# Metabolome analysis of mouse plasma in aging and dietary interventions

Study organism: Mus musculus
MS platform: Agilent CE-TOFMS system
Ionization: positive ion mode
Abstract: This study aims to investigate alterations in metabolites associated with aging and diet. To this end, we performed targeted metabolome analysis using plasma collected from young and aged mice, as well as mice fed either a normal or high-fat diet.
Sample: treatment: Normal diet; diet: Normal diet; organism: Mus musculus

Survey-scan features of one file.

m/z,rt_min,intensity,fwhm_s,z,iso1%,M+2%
64.928,23.79,2.4e3,8,-,-,-
66.917,23.82,3.5e3,3,-,-,-
267.234,23.82,2.2e3,7,-,-,-
66.823,23.83,3.8e3,4,-,-,-
67.503,23.83,2.2e3,6,-,-,-
93.053,23.84,3.8e3,11,-,-,-
68.997,23.85,5.8e3,130,-,-,-
153.031,23.86,7.4e3,6,-,-,-
66.305,23.86,7.1e3,6,-,-,-
164.985,23.87,2.5e3,134,-,-,-
97.211,23.88,2.4e3,4,-,-,-
84.962,23.89,4.0e3,54,-,-,-
162.995,23.89,4.0e3,7,-,-,-
134.039,23.91,3.6e3,460,-,-,-
64.021,23.92,2.8e3,9,-,-,-
66.615,23.93,4.7e3,5,-,-,-
97.172,23.93,3.8e3,29,-,-,-
67.446,23.94,2.3e3,3,-,-,-
107.073,23.96,3.7e3,13,-,-,-
161.059,23.96,2.9e3,52,-,-,-
117.007,23.96,2.7e3,4,-,-,-
93.050,23.97,4.1e3,20,-,-,-
66.889,23.97,3.4e3,5,-,-,-
67.380,23.97,2.6e3,7,-,-,-
68.023,23.98,3.8e3,5,-,-,-
311.254,23.99,5.1e3,139,-,-,-
68.019,23.99,3.9e3,5,-,-,-
66.352,24.02,6.5e3,7,-,-,-
67.550,24.04,2.2e3,5,-,-,-
93.020,24.05,7.5e3,1660,-,-,-
67.361,24.05,2.5e3,4,-,-,-
69.000,24.06,5.1e3,7,-,-,-
267.235,24.06,2.3e3,23,-,-,-
267.228,24.08,2.3e3,41,-,-,-
197.224,24.08,2.2e3,7,-,-,-
66.959,24.09,3.2e3,6,-,-,-
129.029,24.11,7.4e3,9,-,-,-
66.253,24.13,7.6e3,13,-,-,-
68.080,24.13,2.7e3,5,-,-,-
297.246,24.13,2.3e3,9,-,-,-
369.301,24.14,4.7e3,246,-,-,-
68.997,24.15,5.6e3,57,-,-,-
87.081,24.17,2.5e3,5,-,-,-
66.870,24.18,3.9e3,7,-,-,-
137.032,24.18,2.2e3,23,-,-,-
161.054,24.21,2.9e3,11,-,-,-
162.991,24.23,4.1e3,25,-,-,-
122.059,24.23,2.2e3,89,-,-,-
116.996,24.24,5.5e3,17,-,-,-
66.700,24.25,4.1e3,5,-,-,-
153.035,24.26,6.9e3,21,-,-,-
182.033,24.26,3.1e3,25,-,-,-
66.672,24.27,4.6e3,5,-,-,-
93.050,24.27,3.8e3,13,-,-,-
197.229,24.27,2.4e3,36,-,-,-
457.353,24.29,3.0e3,297,-,-,-
64.886,24.29,2.2e3,7,-,-,-
153.031,24.31,6.9e3,7,-,-,-
425.213,24.31,6.4e3,31,-,-,-
297.239,24.31,2.7e3,12,-,-,-
51.106,24.31,2.3e3,89,-,-,-
66.705,24.32,4.1e3,7,-,-,-
107.069,24.33,3.4e3,7,-,-,-
129.033,24.34,7.6e3,19,-,-,-
68.014,24.34,4.2e3,5,-,-,-
153.035,24.37,7.0e3,7,-,-,-
64.960,24.39,2.8e3,9,-,-,-
116.986,24.43,5.0e3,14,-,-,-
64.016,24.44,2.9e3,7,-,-,-
101.009,24.44,2.5e3,61,-,-,-
93.053,24.45,3.5e3,11,-,-,-
67.162,24.46,3.7e3,5,-,-,-
66.757,24.47,3.8e3,5,-,-,-
93.050,24.47,3.8e3,10,-,-,-
297.239,24.47,2.7e3,12,1,25,-
66.371,24.48,5.9e3,4,-,-,-
67.026,24.48,3.2e3,7,-,-,-
377.330,24.48,3.0e3,55,-,-,-
66.352,24.49,6.3e3,4,-,-,-
67.257,24.49,2.8e3,7,-,-,-
385.291,24.49,2.7e3,46,-,-,-
129.033,24.52,7.3e3,4,-,-,-
66.573,24.52,4.7e3,5,-,-,-
129.029,24.53,8.0e3,11,-,-,-
66.380,24.53,6.1e3,5,-,-,-
97.172,24.53,3.7e3,32,-,-,-
161.059,24.53,3.3e3,139,-,-,-
64.019,24.54,2.6e3,3,-,-,-
66.879,24.55,3.5e3,9,-,-,-
135.028,24.57,3.5e3,24,-,-,-
66.029,24.58,9.0e3,6,-,-,-
153.031,24.58,7.1e3,14,-,-,-
153.036,24.59,7.1e3,9,-,-,-
68.080,24.59,2.5e3,5,-,-,-
129.033,24.62,7.1e3,3,-,-,-
66.479,24.63,5.3e3,8,-,-,-
66.945,24.65,3.3e3,4,-,-,-
297.245,24.65,2.5e3,4,-,-,-
64.923,24.65,2.3e3,10,-,-,-
116.996,24.66,5.2e3,6,-,-,-
162.995,24.66,4.0e3,19,-,-,-
182.033,24.66,3.2e3,27,-,-,-
377.330,24.68,3.0e3,109,-,-,-
97.212,24.69,2.4e3,3,-,-,-
66.408,24.72,5.9e3,13,-,-,-
67.370,24.72,2.4e3,5,-,-,-
425.220,24.73,7.0e3,22,1,22,-
116.986,24.73,4.4e3,9,-,-,-
66.719,24.73,4.0e3,5,-,-,-
135.028,24.73,3.5e3,10,-,-,-
87.082,24.73,2.7e3,41,-,-,-
66.936,24.74,3.3e3,4,-,-,-
68.022,24.75,4.4e3,7,-,-,-
64.020,24.76,2.8e3,11,-,-,-
129.033,24.77,7.9e3,6,-,-,-
66.380,24.79,6.5e3,5,-,-,-
68.020,24.79,4.3e3,8,-,-,-
107.072,24.79,3.5e3,5,-,-,-
385.298,24.79,2.4e3,5,-,-,-
64.975,24.81,2.7e3,5,-,-,-
267.235,24.81,2.6e3,18,-,-,-
182.038,24.84,2.7e3,4,-,-,-
67.365,24.84,2.4e3,5,-,-,-
64.923,24.85,2.3e3,5,-,-,-
93.051,24.88,3.8e3,20,-,-,-
67.408,24.88,2.5e3,4,-,-,-
251.073,24.89,3.3e3,1627,-,-,-
135.024,24.89,3.3e3,5,-,-,-
182.033,24.92,3.4e3,25,-,-,-
67.446,24.92,2.3e3,8,-,-,-
66.371,24.94,6.3e3,7,-,-,-
64.016,24.95,3.4e3,17,-,-,-
297.239,24.95,2.8e3,23,-,-,-
165.007,24.95,2.4e3,13,-,-,-
369.301,24.98,4.8e3,203,-,-,-
135.028,24.98,3.4e3,20,-,-,-
153.035,25.01,7.2e3,18,-,-,-
67.512,25.01,2.3e3,4,-,-,-
67.314,25.02,2.5e3,7,-,-,-
116.986,25.03,4.0e3,5,-,-,-
107.073,25.03,3.6e3,23,-,-,-
64.980,25.03,2.6e3,6,-,-,-
83.149,25.03,2.6e3,4,-,-,-
165.015,25.04,2.9e3,44,-,-,-
129.029,25.05,8.0e3,17,-,-,-
107.069,25.05,3.3e3,7,-,-,-
66.291,25.08,7.3e3,5,-,-,-
197.229,25.08,2.3e3,21,-,-,-
385.291,25.09,2.6e3,5,-,-,-
153.031,25.11,7.3e3,9,-,-,-
93.053,25.11,4.4e3,9,-,-,-
97.216,25.11,2.4e3,15,-,-,-
137.032,25.12,2.2e3,92,-,-,-
66.818,25.13,3.8e3,3,-,-,-
64.019,25.13,2.8e3,11,-,-,-
425.220,25.16,6.5e3,19,-,-,-
83.149,25.16,2.5e3,9,-,-,-
165.007,25.17,2.6e3,8,-,-,-
153.035,25.18,6.6e3,5,-,-,-
93.050,25.18,3.7e3,25,-,-,-
129.033,25.19,7.8e3,11,-,-,-
67.389,25.19,2.5e3,5,-,-,-
83.035,25.23,2.6e3,1551,-,-,-
66.526,25.24,5.1e3,6,-,-,-
97.171,25.24,4.5e3,41,-,-,-
68.018,25.24,4.1e3,8,-,-,-
162.991,25.25,4.2e3,7,-,-,-
67.002,25.27,3.1e3,6,-,-,-
197.224,25.27,2.3e3,7,-,-,-
153.035,25.29,6.4e3,3,-,-,-
164.985,25.29,2.5e3,51,-,-,-
64.016,25.33,2.7e3,5,-,-,-
297.239,25.33,2.7e3,8,-,-,-
153.031,25.34,7.5e3,8,-,-,-
425.212,25.36,6.4e3,10,-,-,-
66.691,25.38,4.2e3,7,-,-,-
64.975,25.39,2.7e3,5,-,-,-
66.029,25.41,8.9e3,9,-,-,-
66.917,25.41,3.3e3,5,-,-,-
84.962,25.41,2.5e3,8,-,-,-
67.679,25.41,2.3e3,4,-,-,-
107.073,25.43,3.8e3,11,-,-,-
129.029,25.44,7.9e3,12,-,-,-
66.634,25.44,4.2e3,9,-,-,-
297.245,25.46,2.4e3,8,-,-,-
67.275,25.47,2.7e3,5,-,-,-
68.022,25.48,4.3e3,11,-,-,-
66.230,25.51,7.8e3,5,-,-,-
135.023,25.51,3.4e3,7,-,-,-
66.493,25.53,5.3e3,5,-,-,-
135.028,25.53,3.5e3,59,-,-,-
153.035,25.54,6.7e3,9,-,-,-
84.960,25.54,3.0e3,13,-,-,-
297.239,25.54,2.8e3,11,-,-,-
67.347,25.54,2.5e3,5,-,-,-
162.995,25.55,5.2e3,35,-,-,-
83.149,25.55,2.4e3,15,-,-,-
165.007,25.55,2.4e3,8,-,-,-
68.020,25.57,4.5e3,15,-,-,-
162.991,25.57,4.4e3,22,-,-,-
